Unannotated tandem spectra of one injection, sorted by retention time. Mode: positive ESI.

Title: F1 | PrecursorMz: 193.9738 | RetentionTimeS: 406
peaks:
176.0703 [33] / 135.0440 [999] / 107.0493 [171] / 58.0658 [229]
//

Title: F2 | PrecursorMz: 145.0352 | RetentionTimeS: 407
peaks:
145.0351 [251] / 122.0193 [999] / 121.9662 [408] / 104.0086 [46] / 103.9558 [41] / 97.0079 [127] /
84.9601 [46] / 78.9977 [60] / 62.9297 [190] / 60.9871 [33]
//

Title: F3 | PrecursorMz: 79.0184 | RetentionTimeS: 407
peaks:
79.0217 [999] / 71.1823 [60] / 70.9333 [241] / 63.9984 [466] / 62.2546 [54] / 61.0113 [249] /
55.3838 [59] / 50.9848 [62]
//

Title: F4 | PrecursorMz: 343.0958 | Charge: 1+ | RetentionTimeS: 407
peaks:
320.0800 [254] / 315.0757 [54] / 302.0695 [316] / 297.0637 [999] / 279.0532 [548] / 276.0897 [145] /
271.0846 [295] / 261.0435 [72] / 253.0740 [723] / 235.0632 [100] / 215.0229 [73] / 197.0117 [319] /
181.0173 [61] / 179.0020 [79] / 172.0647 [77] / 167.0595 [73] / 163.0752 [190] / 149.0482 [320] /
147.0326 [137] / 131.0377 [190] / 129.0222 [108] / 105.0336 [244] / 56.9654 [710]
//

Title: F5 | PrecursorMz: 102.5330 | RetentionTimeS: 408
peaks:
88.0234 [180] / 79.0183 [448] / 70.0129 [142] / 56.9654 [999]
//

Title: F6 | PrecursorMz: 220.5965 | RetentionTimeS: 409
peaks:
215.0223 [76] / 197.0119 [306] / 179.0012 [94] / 153.0257 [96] / 149.0483 [141] / 147.0326 [38] /
144.0204 [65] / 131.0379 [73] / 130.0098 [92] / 129.0222 [42] / 121.0046 [55] / 90.9770 [165] /
69.8809 [32] / 57.0705 [999] / 56.9654 [566]
//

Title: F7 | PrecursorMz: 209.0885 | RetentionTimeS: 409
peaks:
167.0126 [62] / 145.0000 [96] / 143.9965 [187] / 125.9861 [170] / 102.9706 [137] / 85.9634 [171] /
84.9601 [999] / 57.0705 [76] / 56.9655 [84]
//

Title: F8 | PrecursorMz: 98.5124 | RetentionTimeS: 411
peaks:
70.0657 [33] / 57.0454 [79] / 56.9655 [999]
//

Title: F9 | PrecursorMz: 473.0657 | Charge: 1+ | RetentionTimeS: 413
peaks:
468.0827 [215] / 445.0688 [260] / 429.0370 [33] / 427.0577 [999] / 322.0252 [60] / 320.0464 [112] /
317.0207 [96] / 315.0415 [137] / 299.0099 [239] / 297.0309 [461] / 282.9806 [34] / 279.0196 [89] /
243.0020 [105] / 241.0226 [168] / 224.9920 [131] / 223.0126 [153] / 167.0045 [234] / 148.9941 [217] /
70.9065 [39] / 56.9655 [310]
//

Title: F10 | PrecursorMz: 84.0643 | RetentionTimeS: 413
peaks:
56.0502 [999]
//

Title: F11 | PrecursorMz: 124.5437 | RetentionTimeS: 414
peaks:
107.0605 [301] / 84.0559 [188] / 84.0448 [205] / 83.0608 [999]
//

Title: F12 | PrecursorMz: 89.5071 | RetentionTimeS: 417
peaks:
72.0813 [999] / 72.0450 [138] / 61.0290 [138]
//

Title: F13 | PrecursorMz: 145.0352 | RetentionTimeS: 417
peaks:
145.0351 [321] / 122.0192 [999] / 121.9661 [647] / 120.0234 [50] / 104.0088 [41] / 103.9558 [107] /
97.0078 [135] / 84.9600 [44] / 78.9975 [56] / 62.9297 [306]
//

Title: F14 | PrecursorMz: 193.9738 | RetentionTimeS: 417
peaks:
170.9575 [31] / 135.0440 [999] / 107.0493 [191] / 58.0658 [253]
//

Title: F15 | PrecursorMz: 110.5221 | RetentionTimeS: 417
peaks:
99.0139 [79] / 97.0097 [135] / 96.0095 [102] / 90.9477 [35] / 88.0235 [89] / 88.0046 [261] /
87.0044 [999] / 79.0182 [34] / 77.9992 [143] / 72.9375 [63] / 69.0453 [44] / 60.0450 [40] /
56.9654 [90]
//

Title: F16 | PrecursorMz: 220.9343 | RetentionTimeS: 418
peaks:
215.0229 [51] / 198.0008 [70] / 197.0121 [176] / 179.0013 [54] / 174.9847 [119] / 149.0483 [101] /
131.0376 [83] / 130.0101 [55] / 90.9770 [999] / 57.0706 [626] / 56.9655 [463]
//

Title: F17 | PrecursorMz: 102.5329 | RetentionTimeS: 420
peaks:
88.0235 [188] / 79.0183 [523] / 70.0132 [122] / 69.9553 [145] / 56.9655 [999]
//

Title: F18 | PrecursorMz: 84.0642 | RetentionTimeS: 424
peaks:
56.0502 [999] / 55.9419 [33]
//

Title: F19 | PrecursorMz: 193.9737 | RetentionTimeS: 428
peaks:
135.0439 [999] / 107.0493 [196] / 58.0658 [296]
//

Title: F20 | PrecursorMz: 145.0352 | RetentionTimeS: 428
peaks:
145.0352 [219] / 122.0192 [999] / 121.9661 [967] / 120.0239 [32] / 103.9558 [125] / 97.0075 [101] /
84.9601 [53] / 78.9976 [71] / 71.0020 [59] / 62.9297 [430]
//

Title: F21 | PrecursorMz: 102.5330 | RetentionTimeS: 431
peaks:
88.0235 [160] / 79.0183 [323] / 70.0131 [104] / 56.9655 [999]
//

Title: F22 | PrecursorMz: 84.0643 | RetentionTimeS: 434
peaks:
73.1073 [32] / 56.0502 [999] / 55.9002 [31]
//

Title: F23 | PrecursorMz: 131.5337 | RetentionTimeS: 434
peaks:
122.0192 [220] / 99.0036 [109] / 86.0968 [999] / 69.8986 [33] / 69.0704 [46]
//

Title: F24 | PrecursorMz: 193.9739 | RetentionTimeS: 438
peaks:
176.0704 [34] / 135.0440 [999] / 107.0493 [204] / 58.0658 [240]
//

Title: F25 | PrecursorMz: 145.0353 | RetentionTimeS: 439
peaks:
145.0351 [178] / 122.0192 [649] / 121.9662 [999] / 103.9559 [139] / 97.0078 [68] / 62.9297 [424]
//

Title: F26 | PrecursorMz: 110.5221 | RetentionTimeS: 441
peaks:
99.0138 [71] / 97.0098 [138] / 96.0096 [114] / 90.9480 [34] / 88.0235 [67] / 88.0046 [266] /
87.0044 [999] / 77.9992 [129] / 72.9376 [73] / 69.0453 [50] / 56.9655 [57]
//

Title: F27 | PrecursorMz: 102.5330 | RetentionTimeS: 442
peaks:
88.0234 [254] / 79.0183 [484] / 70.0131 [45] / 56.9655 [999]
//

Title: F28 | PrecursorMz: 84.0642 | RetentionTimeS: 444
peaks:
56.0502 [999]
//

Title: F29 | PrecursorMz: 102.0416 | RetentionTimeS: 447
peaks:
88.0235 [211] / 79.0183 [489] / 70.0130 [120] / 56.9655 [999]
//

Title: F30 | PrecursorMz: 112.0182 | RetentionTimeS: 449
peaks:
112.0180 [213] / 107.0124 [41] / 98.0076 [542] / 95.0241 [45] / 94.0837 [32] / 89.0023 [999] /
88.0048 [37] / 84.0813 [66] / 77.0134 [187] / 70.0657 [43] / 68.0079 [40] / 56.9655 [51]
//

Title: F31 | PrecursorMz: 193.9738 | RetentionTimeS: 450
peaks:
176.0704 [42] / 135.0439 [999] / 107.0493 [163] / 58.0658 [258]
//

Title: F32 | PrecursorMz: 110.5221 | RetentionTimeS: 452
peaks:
99.0133 [77] / 97.0097 [244] / 96.0095 [139] / 90.9479 [47] / 88.0233 [74] / 88.0045 [382] /
87.0044 [999] / 79.0183 [31] / 77.9991 [107] / 72.9376 [70] / 69.0453 [56] / 56.9654 [61]
//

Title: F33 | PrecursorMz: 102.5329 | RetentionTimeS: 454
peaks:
88.0235 [182] / 79.0182 [434] / 70.0132 [110] / 56.9654 [999]
//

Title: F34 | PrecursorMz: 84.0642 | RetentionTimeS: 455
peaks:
71.8947 [49] / 68.8999 [34] / 56.0502 [999]
//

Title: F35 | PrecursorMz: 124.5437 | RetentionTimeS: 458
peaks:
107.0604 [307] / 84.0559 [204] / 84.0449 [167] / 83.0608 [999]
//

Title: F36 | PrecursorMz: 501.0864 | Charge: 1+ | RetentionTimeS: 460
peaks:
501.0806 [999] / 410.9054 [56] / 371.0534 [77] / 353.0399 [201] / 320.0448 [60] / 309.2794 [51] /
297.0331 [85] / 243.0017 [122] / 241.0233 [118] / 224.9922 [126] / 223.0124 [226] / 167.0046 [240] /
148.9939 [80] / 70.0136 [273] / 70.0094 [175] / 56.9655 [113]
//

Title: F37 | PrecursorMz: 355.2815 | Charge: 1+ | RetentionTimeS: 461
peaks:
355.2810 [999] / 303.0203 [26] / 285.0093 [103] / 274.9852 [7] / 268.9771 [64] / 188.8442 [7] /
114.0737 [52] / 109.1013 [7] / 91.0577 [185] / 73.0473 [91] / 69.0705 [7] / 65.9751 [7]
//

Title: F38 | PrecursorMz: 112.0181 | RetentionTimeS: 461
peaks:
112.0180 [219] / 100.0117 [38] / 98.0075 [643] / 89.0023 [999] / 88.0046 [47] / 77.0133 [88] /
70.0658 [38] / 56.9655 [39]
//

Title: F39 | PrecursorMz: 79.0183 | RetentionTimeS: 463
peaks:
79.0216 [999] / 75.2121 [71] / 72.1779 [84] / 68.0048 [76] / 65.7530 [58] / 63.9983 [443] /
61.8116 [59] / 61.6418 [61] / 61.0113 [128] / 59.6861 [55]
//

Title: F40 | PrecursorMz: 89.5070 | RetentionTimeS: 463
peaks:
72.0813 [999] / 72.0450 [81] / 70.0656 [53] / 61.0291 [180]
//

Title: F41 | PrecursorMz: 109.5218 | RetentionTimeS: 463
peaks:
98.0138 [71] / 96.0096 [110] / 87.0044 [999] / 86.0066 [40] / 77.9992 [128] / 72.9375 [44] /
69.0453 [37]
//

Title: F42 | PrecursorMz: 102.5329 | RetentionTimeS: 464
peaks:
88.0234 [270] / 79.0183 [438] / 70.0131 [55] / 56.9655 [999]
//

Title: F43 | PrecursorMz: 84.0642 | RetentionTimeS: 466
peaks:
71.8949 [40] / 67.0544 [39] / 56.0501 [999]
//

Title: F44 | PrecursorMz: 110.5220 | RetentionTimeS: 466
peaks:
99.0138 [87] / 97.0098 [325] / 96.0096 [120] / 93.0450 [31] / 90.9480 [46] / 88.0045 [537] /
87.0044 [999] / 77.9991 [134] / 72.9376 [74] / 70.0656 [30] / 69.0452 [68] / 60.0450 [34] /
56.9654 [60]
//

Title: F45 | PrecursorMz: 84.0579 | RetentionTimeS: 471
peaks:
84.0558 [999] / 74.9627 [28] / 70.9963 [113] / 67.0548 [44] / 56.0502 [747]
//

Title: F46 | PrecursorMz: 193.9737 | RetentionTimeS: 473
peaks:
170.9574 [40] / 135.0440 [999] / 107.0493 [161] / 58.0658 [285]
//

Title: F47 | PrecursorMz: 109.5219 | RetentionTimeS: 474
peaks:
98.0139 [69] / 96.0095 [114] / 90.9478 [35] / 87.0044 [999] / 86.0066 [40] / 77.9992 [127] /
72.9375 [46] / 69.0452 [51]
//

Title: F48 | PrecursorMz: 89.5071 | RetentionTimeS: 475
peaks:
72.0813 [999] / 72.0447 [102] / 70.0659 [58] / 61.0291 [89]
//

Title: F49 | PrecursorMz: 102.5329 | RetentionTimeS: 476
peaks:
88.0234 [200] / 79.0184 [466] / 70.0131 [116] / 56.9654 [999]
//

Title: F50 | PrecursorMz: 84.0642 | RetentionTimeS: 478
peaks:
71.8967 [64] / 56.0502 [999]
//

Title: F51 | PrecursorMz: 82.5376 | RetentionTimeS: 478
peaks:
62.1595 [127] / 56.0502 [970] / 55.0550 [999]
//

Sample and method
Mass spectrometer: Q Exactive Plus
Study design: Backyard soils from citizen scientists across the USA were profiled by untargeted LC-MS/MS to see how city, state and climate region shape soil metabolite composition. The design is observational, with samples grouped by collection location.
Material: backyard soil
Method: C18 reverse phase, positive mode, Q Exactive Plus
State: OK
Extract: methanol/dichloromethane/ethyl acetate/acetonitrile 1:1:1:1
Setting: city: Norman
Data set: Universtiy of Oklahoma USA soils 2019
MassIVE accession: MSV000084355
